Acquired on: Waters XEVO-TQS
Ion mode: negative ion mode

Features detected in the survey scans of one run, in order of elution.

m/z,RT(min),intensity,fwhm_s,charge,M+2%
94.681,4.49,1.9e6,96,-,-
60.994,4.49,1.2e6,24,-,-
206.876,4.49,8.4e5,10,-,-
255.157,4.52,3.5e6,10,-,-
227.815,4.52,2.8e6,35,-,-
126.957,4.52,1.5e6,24,-,-
324.695,4.52,1.2e6,35,-,-
123.755,4.52,1.1e6,16,-,-
126.829,4.55,1.5e6,31,-,-
311.504,4.55,1.0e6,16,-,-
324.630,4.59,1.7e6,35,-,-
282.883,4.59,1.5e6,22,-,-
324.759,4.62,2.5e6,71,-,-
94.553,4.62,2.1e6,22,-,-
228.839,4.62,1.9e6,18,-,-
228.327,4.62,1.6e6,100,-,-
219.106,4.62,1.4e6,16,-,-
229.096,4.62,1.1e6,14,-,-
263.289,4.66,1.0e7,8,-,-
262.521,4.66,1.0e7,8,-,-
262.457,4.66,9.4e6,8,-,-
263.353,4.66,8.2e6,8,-,-
262.393,4.66,4.6e6,8,-,-
263.417,4.66,3.5e6,6,-,-
60.930,4.66,2.1e6,24,-,-
313.105,4.66,1.8e6,10,-,-
310.736,4.66,1.8e6,41,-,-
190.739,4.66,1.2e6,16,-,-
313.233,4.66,1.1e6,18,-,-
268.796,4.69,4.0e6,10,-,-
269.244,4.69,3.9e6,8,-,-
268.668,4.69,3.2e6,10,-,-
269.116,4.69,3.1e6,12,-,-
228.199,4.69,2.9e6,57,-,-
268.988,4.69,2.2e6,10,-,-
227.495,4.69,2.1e6,14,-,-
268.860,4.69,2.0e6,18,-,-
297.098,4.69,2.0e6,31,-,-
269.308,4.69,2.0e6,12,-,-
312.977,4.69,1.9e6,12,-,-
339.293,4.69,1.8e6,43,-,-
218.594,4.69,1.6e6,61,-,-
312.913,4.69,1.5e6,12,-,-
215.520,4.69,1.4e6,14,-,-
123.627,4.69,1.2e6,10,-,-
124.075,4.69,8.6e5,33,-,-
292.936,4.72,9.7e6,8,-,-
293.512,4.72,9.5e6,6,-,-
235.947,4.72,6.0e6,10,-,-
235.819,4.72,5.2e6,16,-,-
235.883,4.72,4.4e6,14,-,-
236.011,4.72,4.4e6,6,-,-
236.075,4.72,4.2e6,10,-,-
293.640,4.72,4.1e6,10,-,-
220.963,4.72,3.7e6,10,-,-
221.091,4.72,3.7e6,6,-,-
294.088,4.72,3.4e6,16,-,-
293.832,4.72,2.8e6,12,-,-
221.027,4.72,2.3e6,14,-,-
312.721,4.72,1.2e6,16,-,-
216.097,4.72,1.1e6,31,-,-
227.943,4.76,3.2e6,59,-,-
228.391,4.76,1.5e6,16,-,-
258.679,4.76,1.1e6,22,-,-
219.042,4.79,2.4e6,80,-,-
162.755,4.79,1.6e6,29,-,-
282.755,4.79,1.5e6,16,-,-
148.154,4.79,1.4e6,18,-,-
126.573,4.79,1.2e6,27,-,-
123.819,4.79,1.1e6,16,-,-
162.947,4.83,1.2e6,22,-,-
215.712,4.86,1.5e6,47,-,-
215.905,4.86,1.5e6,12,-,-
163.075,4.86,1.2e6,33,-,-
212.639,4.86,1.2e6,20,-,-
227.751,4.89,3.2e6,41,-,-
227.687,4.89,2.8e6,27,-,-
123.947,4.89,1.9e6,43,-,-
218.786,4.89,1.5e6,27,-,-
297.162,4.89,1.4e6,20,-,-
294.024,4.89,9.3e5,10,-,-
590.845,4.89,8.9e5,12,-,-
94.809,4.93,1.8e6,47,-,-
123.691,4.93,1.5e6,20,-,-
218.978,4.96,2.2e6,24,-,-
310.800,4.96,1.9e6,33,-,-
255.349,4.96,1.9e6,73,-,-
219.106,4.96,1.8e6,22,-,-
215.840,4.96,1.7e6,16,-,-
255.477,4.96,1.4e6,27,-,-
219.298,5.00,1.6e6,22,-,-
124.011,5.00,1.5e6,20,-,-
228.775,5.00,1.5e6,22,-,-
297.290,5.00,1.3e6,18,-,-
162.883,5.00,1.3e6,24,-,-
339.357,5.00,1.1e6,27,-,-
215.776,5.00,1.1e6,31,-,-
178.700,5.00,1.0e6,24,-,-
268.988,5.03,1.8e6,61,-,-
215.969,5.03,1.7e6,49,-,-
283.203,5.03,1.5e6,31,-,-
396.726,5.03,1.5e6,20,-,-
268.732,5.06,3.0e6,18,-,-
313.041,5.06,2.8e6,20,-,-
340.574,5.06,2.7e6,12,-,-
268.924,5.06,2.6e6,22,-,-
268.604,5.06,2.0e6,43,-,-
213.023,5.06,2.0e6,49,-,-
313.169,5.06,1.8e6,31,-,-
283.395,5.06,1.5e6,20,-,-
275.071,5.06,1.4e6,16,-,-
269.052,5.10,2.8e6,10,-,-
296.521,5.10,2.6e6,22,-,-
310.672,5.10,1.5e6,33,-,-
313.105,5.10,1.5e6,20,-,-
136.307,5.10,1.3e6,16,-,-
125.805,5.10,1.3e6,43,-,-
268.860,5.13,2.4e6,43,-,-
254.837,5.13,1.9e6,84,-,-
296.585,5.13,1.8e6,27,-,-
312.849,5.13,1.4e6,20,-,-
147.770,5.13,1.1e6,22,-,-
147.130,5.17,4.8e6,53,-,-
227.879,5.17,4.1e6,29,-,-
228.007,5.17,3.2e6,10,-,-
224.805,5.17,1.7e6,35,-,-
277.184,5.17,1.6e6,10,-,-
257.014,5.17,1.3e6,12,-,-
312.529,5.17,1.1e6,18,-,-
147.065,5.20,7.1e6,14,-,-
340.766,5.20,2.4e6,47,-,-
255.413,5.20,2.2e6,16,-,-
313.233,5.20,1.5e6,20,-,-
146.489,5.23,5.5e6,27,-,-
276.928,5.23,2.3e6,14,-,-
228.967,5.23,2.1e6,59,-,-
218.658,5.23,2.0e6,35,-,-
276.864,5.23,1.4e6,12,-,-
327.064,5.23,1.2e6,16,-,-
229.032,5.23,1.1e6,10,-,-
277.120,5.27,2.0e6,20,-,-
277.248,5.27,1.7e6,14,-,-
213.215,5.27,1.6e6,51,-,-
362.471,5.27,1.0e6,18,-,-
228.071,5.30,3.0e6,65,-,-
289.094,5.30,1.7e6,18,-,-
119.721,5.30,1.5e6,22,-,-
215.456,5.30,1.5e6,33,-,-
95.257,5.30,1.4e6,14,-,-
318.676,5.34,6.7e6,10,-,-
318.996,5.34,5.8e6,8,-,-
318.612,5.34,5.5e6,8,-,-
319.060,5.34,5.4e6,16,-,-
318.804,5.34,4.9e6,16,-,-
318.868,5.34,4.8e6,10,-,-
319.124,5.34,4.3e6,10,-,-
318.740,5.34,4.2e6,10,-,-
319.252,5.34,3.1e6,10,-,-
319.188,5.34,2.9e6,12,-,-
318.548,5.34,2.9e6,24,-,-
363.176,5.34,2.4e6,29,-,-
95.001,5.34,2.3e6,63,-,-
362.984,5.34,2.2e6,29,-,-
362.791,5.34,2.1e6,12,-,-
218.914,5.34,2.0e6,41,-,-
362.919,5.34,2.0e6,33,-,-
212.831,5.34,1.9e6,22,-,-
362.599,5.34,1.8e6,14,-,-
228.839,5.34,1.8e6,43,-,-
362.856,5.34,1.6e6,14,-,-
363.240,5.34,1.6e6,12,-,-
227.431,5.34,1.4e6,29,-,-
363.048,5.34,1.3e6,31,-,-
228.647,5.34,1.2e6,12,-,-
190.803,5.34,1.1e6,12,-,-
318.932,5.37,2.6e6,22,-,-
215.840,5.37,2.2e6,14,-,-
212.575,5.37,1.7e6,18,-,-
216.033,5.40,1.8e6,29,-,-
178.636,5.40,1.6e6,16,-,-
225.125,5.40,1.4e6,18,-,-
228.391,5.40,1.1e6,39,-,-
61.571,5.44,8.5e6,114,-,-
135.987,5.44,3.2e6,14,-,-
288.902,5.44,3.0e6,10,-,-
325.463,5.44,2.0e6,67,-,-
288.838,5.44,1.6e6,14,-,-
126.381,5.44,1.6e6,12,-,-
60.738,5.44,1.3e6,12,-,-
283.523,5.44,1.2e6,12,-,-
190.675,5.44,9.2e5,16,-,-
291.143,5.47,9.8e6,10,-,-
291.271,5.47,8.5e6,8,-,-
291.335,5.47,8.3e6,10,-,-
291.207,5.47,7.9e6,8,-,-
291.399,5.47,7.5e6,8,-,-
291.079,5.47,7.5e6,8,-,-
290.951,5.47,6.6e6,16,-,-
290.823,5.47,6.3e6,10,-,-
290.759,5.47,6.1e6,8,-,-
